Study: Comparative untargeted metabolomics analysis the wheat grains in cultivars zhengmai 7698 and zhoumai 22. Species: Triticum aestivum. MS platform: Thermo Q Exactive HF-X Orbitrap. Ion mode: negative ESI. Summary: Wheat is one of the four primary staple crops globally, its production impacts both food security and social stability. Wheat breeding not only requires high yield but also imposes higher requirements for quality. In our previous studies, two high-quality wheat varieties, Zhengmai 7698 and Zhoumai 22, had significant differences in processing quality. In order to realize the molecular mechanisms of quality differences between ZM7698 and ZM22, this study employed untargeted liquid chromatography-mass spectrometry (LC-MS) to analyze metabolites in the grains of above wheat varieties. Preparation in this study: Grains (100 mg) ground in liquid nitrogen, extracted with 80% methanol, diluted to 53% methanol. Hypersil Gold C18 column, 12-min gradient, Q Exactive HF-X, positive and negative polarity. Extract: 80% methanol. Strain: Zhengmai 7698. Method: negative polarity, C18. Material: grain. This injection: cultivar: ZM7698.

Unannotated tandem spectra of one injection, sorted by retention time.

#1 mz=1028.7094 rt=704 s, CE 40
[300.9915,100],
[221.6400,42],
[221.6188,24],
[236.7834,23],
[107.9006,19],
[179.5079,17],
[203.4292,17]

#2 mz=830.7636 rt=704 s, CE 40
[300.9841,100],
[711.0885,38],
[174.9558,32],
[480.7123,21],
[412.9473,18],
[423.5029,17],
[69.0096,15]

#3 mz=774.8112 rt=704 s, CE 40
[300.9943,100],
[710.8281,32],
[174.9571,19],
[515.6153,18],
[455.6858,17],
[437.9973,17],
[308.8873,16],
[67.0142,15]

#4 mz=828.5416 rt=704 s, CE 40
[301.0070,100],
[112.9854,31],
[710.0692,23],
[83.0846,20],
[121.8519,19]

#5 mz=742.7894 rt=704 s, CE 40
[279.2331,100],
[255.2330,43],
[78.9579,17],
[300.9933,11],
[152.9969,7],
[281.2511,5],
[168.0436,4],
[280.2397,4],
[710.4514,4],
[282.2545,3],
[279.2009,3],
[480.3200,2],
[300.0164,2],
[600.9942,2]

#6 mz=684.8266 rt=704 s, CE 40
[300.9922,100],
[62.5012,25],
[78.1223,16],
[301.3530,16],
[80.9192,15],
[129.5362,14],
[56.6669,12],
[213.4104,12],
[89.3574,12]

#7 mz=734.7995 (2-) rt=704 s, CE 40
[301.0045,100],
[710.1555,47],
[300.9626,41],
[543.1175,23],
[397.0432,23],
[436.6116,20],
[158.9511,20],
[471.8993,19],
[638.4024,18],
[128.9680,18]

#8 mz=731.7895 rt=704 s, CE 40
[300.9949,100],
[710.0208,27],
[633.3864,15],
[387.2372,13],
[318.0961,12],
[102.9717,11],
[81.9447,11]

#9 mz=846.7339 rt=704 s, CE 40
[301.0144,100],
[300.9592,57],
[532.8223,37],
[665.9587,33],
[709.9349,32],
[368.9804,32],
[419.8968,30]

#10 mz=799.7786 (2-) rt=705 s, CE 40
[300.9707,100],
[118.9649,79],
[301.0126,67],
[710.9435,63],
[427.2212,52],
[1483.3239,38],
[879.9648,35],
[1223.6102,34],
[1549.3145,33],
[298.5764,32],
[638.7384,28],
[172.9772,28],
[222.3071,26],
[362.3847,26]

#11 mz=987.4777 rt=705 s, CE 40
[213.4355,100],
[213.4097,68],
[300.9834,41],
[566.6030,9],
[151.9634,8],
[75.8439,8],
[74.6016,8]

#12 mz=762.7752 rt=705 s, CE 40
[217.2519,100],
[277.2176,71],
[174.9574,45],
[301.0027,28],
[304.9176,19],
[146.9614,17],
[300.9706,15],
[63.0041,12],
[747.7311,12],
[78.9587,11],
[80.0463,11],
[132.1644,11]

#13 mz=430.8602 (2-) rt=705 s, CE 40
[164.9265,100],
[294.8851,72],
[174.9552,45],
[304.9143,31],
[300.9901,27],
[136.9317,27],
[146.9602,24],
[709.6946,7],
[62.5093,6],
[158.9787,5],
[300.8806,4],
[362.8755,4],
[166.9263,4],
[148.9575,4],
[226.9691,4],
[66.2437,4],
[85.2369,3],
[124.9065,3],
[260.9481,3],
[92.6276,3]

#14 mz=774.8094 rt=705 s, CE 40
[213.7652,100],
[213.7913,45],
[300.9712,18],
[301.0110,16],
[448.6597,9]

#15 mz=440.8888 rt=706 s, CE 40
[174.9555,100],
[304.9142,87],
[146.9603,68],
[214.7577,10],
[118.9651,6],
[304.8759,2],
[174.9304,2],
[304.8566,2],
[301.0031,2]

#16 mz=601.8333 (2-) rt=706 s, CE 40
[300.9823,100],
[711.1354,18],
[260.6887,14],
[341.3045,13],
[252.7210,13],
[166.5682,12],
[142.6584,11]

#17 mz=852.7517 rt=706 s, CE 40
[301.0059,100],
[711.4568,47],
[464.4537,29],
[305.0135,28],
[483.3584,26],
[497.3936,24],
[493.4602,21],
[438.1147,20],
[294.0354,19],
[286.3064,18],
[59.9263,16]

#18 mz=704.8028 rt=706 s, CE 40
[300.9872,100],
[220.0483,46],
[220.0280,40],
[220.0687,36],
[174.9587,31],
[420.2150,27],
[74.9702,26],
[655.0679,26],
[301.0360,24],
[300.9324,24],
[177.2217,23]

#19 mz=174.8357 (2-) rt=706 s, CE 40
[146.9603,100],
[118.9652,22],
[160.9762,3]

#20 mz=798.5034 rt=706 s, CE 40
[300.9957,100],
[118.9662,36],
[279.2378,31],
[617.5757,27]

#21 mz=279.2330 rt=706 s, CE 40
[148.9567,100],
[279.2332,86],
[120.9612,72],
[250.9197,41],
[146.9604,37],
[174.9555,34],
[164.9266,33],
[222.9247,23],
[136.9316,12],
[194.9294,11],
[118.9651,7],
[92.9657,7],
[104.9597,5],
[134.9780,4],
[166.9356,3],
[238.9947,2],
[218.9885,2],
[259.0038,2]

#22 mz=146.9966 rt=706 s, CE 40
[118.9652,100],
[90.9707,19],
[132.9825,14],
[128.0642,12]

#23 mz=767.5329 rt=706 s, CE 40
[300.9834,100],
[255.2348,47],
[711.3213,35],
[279.2358,31],
[58.9333,18],
[77.9392,16]

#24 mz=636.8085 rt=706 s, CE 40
[301.0045,100],
[174.9570,48],
[300.9624,41],
[106.0051,23],
[146.9620,23],
[601.1080,22],
[68.0707,19],
[233.0354,18]

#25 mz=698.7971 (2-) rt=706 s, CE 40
[213.4752,100],
[300.9930,42],
[213.5016,36],
[174.9557,14],
[146.9606,13],
[1202.1542,9],
[457.7280,8],
[132.3512,7],
[135.2175,7],
[183.4092,7],
[324.2828,7],
[596.7867,6]

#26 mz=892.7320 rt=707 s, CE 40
[300.9768,100],
[710.2964,39],
[81.9479,22],
[200.7643,22],
[380.3627,19],
[505.8363,18],
[448.9796,18],
[135.8643,17]

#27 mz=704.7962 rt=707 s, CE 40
[300.9919,100],
[690.9791,21],
[596.0291,20],
[587.7615,19],
[153.8124,19],
[433.5043,18],
[278.9203,18],
[256.8580,17]

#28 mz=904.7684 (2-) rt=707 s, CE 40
[300.9785,100],
[1062.5000,25],
[398.2413,25],
[150.0543,25],
[484.4135,24],
[331.8467,24],
[1078.5615,23],
[711.2648,22]

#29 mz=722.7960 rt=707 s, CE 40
[301.0072,100],
[300.9661,48],
[711.6724,28],
[645.9102,26],
[347.2253,25],
[202.0426,25],
[145.0503,24],
[316.0437,24]

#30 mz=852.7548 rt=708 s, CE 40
[300.9870,100],
[473.8365,22],
[248.2519,21],
[529.6935,21],
[784.3304,20],
[448.7971,20],
[494.8914,20],
[83.0258,19],
[89.8876,16]

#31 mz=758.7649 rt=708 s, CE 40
[300.9944,100],
[711.2751,21],
[263.0704,11],
[353.1139,9]

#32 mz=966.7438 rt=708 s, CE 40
[300.9678,100],
[301.0186,67],
[598.6937,41],
[245.7857,38],
[549.3493,37],
[412.0057,37],
[652.5334,37],
[125.1561,35],
[177.0362,32],
[173.9424,32],
[185.8053,32],
[157.0446,30],
[103.9934,29]

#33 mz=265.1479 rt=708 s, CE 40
[265.1479,100],
[96.9589,73],
[216.9892,8],
[244.9866,7],
[112.9853,5],
[250.9227,5],
[120.9610,4],
[222.9266,3],
[148.9569,3],
[178.9940,3],
[115.9204,3],
[146.9614,3],
[130.9437,2],
[236.9073,2],
[236.9400,2],
[159.1302,2],
[201.1763,2],
[52.9106,2],
[63.0951,2]

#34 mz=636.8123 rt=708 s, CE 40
[300.9875,100],
[174.9565,25],
[146.9608,12],
[526.3813,12],
[257.2269,11],
[255.1297,11],
[193.9026,10],
[154.1267,10]

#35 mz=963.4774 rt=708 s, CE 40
[215.7538,100],
[300.9805,51],
[417.0125,20],
[134.0324,18],
[434.7952,16],
[316.0759,16],
[88.0502,15],
[71.9149,14]

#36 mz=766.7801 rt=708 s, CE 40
[300.9771,100],
[710.6962,48],
[494.4283,20],
[609.4827,19],
[279.2356,19],
[532.6740,19],
[362.7621,18],
[541.3392,17],
[125.9916,16]

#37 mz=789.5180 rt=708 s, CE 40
[300.9879,100],
[710.6910,22],
[498.2411,15],
[710.8168,15],
[114.1381,15],
[220.9016,14],
[456.4563,13],
[55.9724,11]

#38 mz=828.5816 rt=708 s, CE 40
[300.9875,100],
[648.2955,28],
[288.8302,26],
[461.8228,25],
[136.9014,23],
[114.9893,23]

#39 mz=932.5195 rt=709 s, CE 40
[300.9954,100],
[710.8918,23],
[526.3928,21],
[696.2471,17],
[358.1486,15],
[251.7763,14]

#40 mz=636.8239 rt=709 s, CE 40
[301.0001,100],
[174.9562,30],
[146.9617,29],
[191.1599,18],
[188.9931,16],
[71.0240,16],
[180.8479,16]

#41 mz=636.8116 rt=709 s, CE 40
[174.9565,100],
[300.9764,80],
[381.1610,77],
[301.0324,60],
[72.0513,50],
[196.9576,42]

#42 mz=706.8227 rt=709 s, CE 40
[300.9700,100],
[301.0114,79],
[174.9570,75],
[434.8756,65],
[304.9181,43],
[165.7982,37],
[641.4285,36],
[469.9185,34],
[649.3545,32],
[289.1165,31],
[407.2314,29]

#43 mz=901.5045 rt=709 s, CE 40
[300.9996,100],
[525.5693,27],
[610.0693,24],
[196.8864,20],
[295.1805,19],
[394.6891,19]

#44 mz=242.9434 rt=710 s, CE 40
[174.9555,100],
[146.9603,74],
[118.9652,14],
[213.7528,4],
[112.9709,4],
[213.7788,3],
[160.9758,3]

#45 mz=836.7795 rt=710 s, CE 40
[301.0024,100],
[710.6519,25],
[379.1631,17],
[606.2923,15]

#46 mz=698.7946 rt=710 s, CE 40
[301.0016,100],
[174.9572,29],
[653.1694,28],
[115.8691,24],
[67.9229,23],
[90.0831,21],
[103.9287,21],
[53.0506,20],
[106.0190,19]

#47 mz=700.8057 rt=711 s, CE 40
[174.9571,100],
[300.9906,85],
[146.9617,70],
[304.9167,41],
[434.8788,32],
[564.8337,32],
[99.9253,24],
[258.9950,24],
[292.3424,22],
[110.0121,22],
[67.0731,21]

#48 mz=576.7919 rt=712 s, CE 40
[174.9554,100],
[304.9141,91],
[146.9603,47],
[164.9265,20],
[372.9012,15],
[294.8846,10],
[136.9327,7],
[300.9915,6],
[424.8467,5],
[118.9658,4],
[110.9755,3],
[440.8227,3],
[378.2207,3],
[201.0782,2],
[136.9099,2],
[294.8543,2]

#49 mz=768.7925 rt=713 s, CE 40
[215.1191,100],
[301.0078,19],
[279.2365,12],
[215.0943,10],
[427.4402,9],
[281.2505,9],
[187.0493,8],
[580.3937,8]

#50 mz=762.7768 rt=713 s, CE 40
[300.9937,100],
[277.2203,29],
[710.9691,27],
[454.1530,19],
[477.3463,18],
[370.3448,16],
[93.9502,15]

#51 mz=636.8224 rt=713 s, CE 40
[300.9980,100],
[304.9173,25],
[232.8827,23],
[303.3645,23],
[511.4226,23],
[448.1187,22],
[178.1921,22],
[318.2166,22],
[216.7578,22]

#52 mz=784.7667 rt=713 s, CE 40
[216.9637,100],
[300.9819,27],
[149.1514,13],
[620.4367,12],
[146.8625,10]

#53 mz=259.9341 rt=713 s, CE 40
[191.9459,100],
[61.9872,79],
[163.9525,16],
[146.9617,5],
[155.8451,4]

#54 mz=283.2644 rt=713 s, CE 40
[283.2643,100],
[214.8055,49],
[152.9768,26],
[108.9877,19],
[148.9573,8],
[166.9244,8],
[152.9487,5],
[120.9606,5],
[226.9206,5],
[195.1160,5],
[222.9826,5],
[146.9610,4],
[174.9570,4],
[168.9200,4],
[153.0157,4],
[64.9979,4],
[193.1565,4],
[118.8958,4],
[242.9867,4],
[109.1019,3],
[65.0838,3],
[66.9813,3]

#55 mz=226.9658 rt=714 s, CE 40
[158.9778,100],
[130.9826,76],
[110.9747,21],
[114.9876,17],
[142.9918,14],
[102.9878,11],
[162.9979,10],
[86.9928,9],
[206.9897,6],
[92.9952,5],
[178.9938,5],
[70.9983,4],
[136.9329,4],
[164.9281,3],
[78.9585,3],
[140.9950,3],
[86.9880,3],
[79.9574,2],
[207.0089,2],
[170.1527,2],
[187.8288,2],
[180.9237,2]

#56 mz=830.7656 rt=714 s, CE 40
[215.3138,100],
[62.4043,24],
[215.2889,19],
[300.9761,17],
[188.3720,10],
[61.1833,10],
[75.8645,10],
[287.1205,10],
[97.8671,10],
[99.2894,10],
[59.2123,10],
[60.2731,9],
[82.1234,9]

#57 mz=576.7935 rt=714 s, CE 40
[174.9554,100],
[304.9142,90],
[146.9603,52],
[372.9012,13],
[164.9263,7],
[294.8890,5],
[301.0069,5],
[118.9666,4],
[440.8910,3],
[424.8468,3],
[136.9323,3]

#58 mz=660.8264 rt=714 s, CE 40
[213.7537,100],
[300.9742,45],
[301.0153,31],
[159.0809,17],
[152.9833,15],
[344.0311,14],
[311.2544,13],
[53.9869,12]

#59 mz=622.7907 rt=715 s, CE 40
[216.1884,100],
[300.9770,16],
[610.0252,12],
[164.9273,11],
[597.0311,11]

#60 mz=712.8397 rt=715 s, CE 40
[300.9881,100],
[328.6594,20],
[517.0763,19],
[419.1547,19],
[593.3414,18],
[114.1443,18],
[77.9080,18],
[206.1547,18],
[77.9990,17]

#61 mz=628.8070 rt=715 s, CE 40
[214.2609,100],
[214.2344,99],
[300.9828,58],
[363.3193,16],
[364.3572,15],
[432.7367,15],
[121.1394,13]

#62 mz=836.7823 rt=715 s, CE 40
[214.2021,100],
[300.9835,30],
[214.1772,13],
[291.0197,8],
[158.9933,8],
[538.3915,8],
[158.9793,7]

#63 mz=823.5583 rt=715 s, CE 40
[300.9871,100],
[265.0780,25],
[109.9830,24],
[280.2494,21],
[301.0449,21],
[710.8819,20]
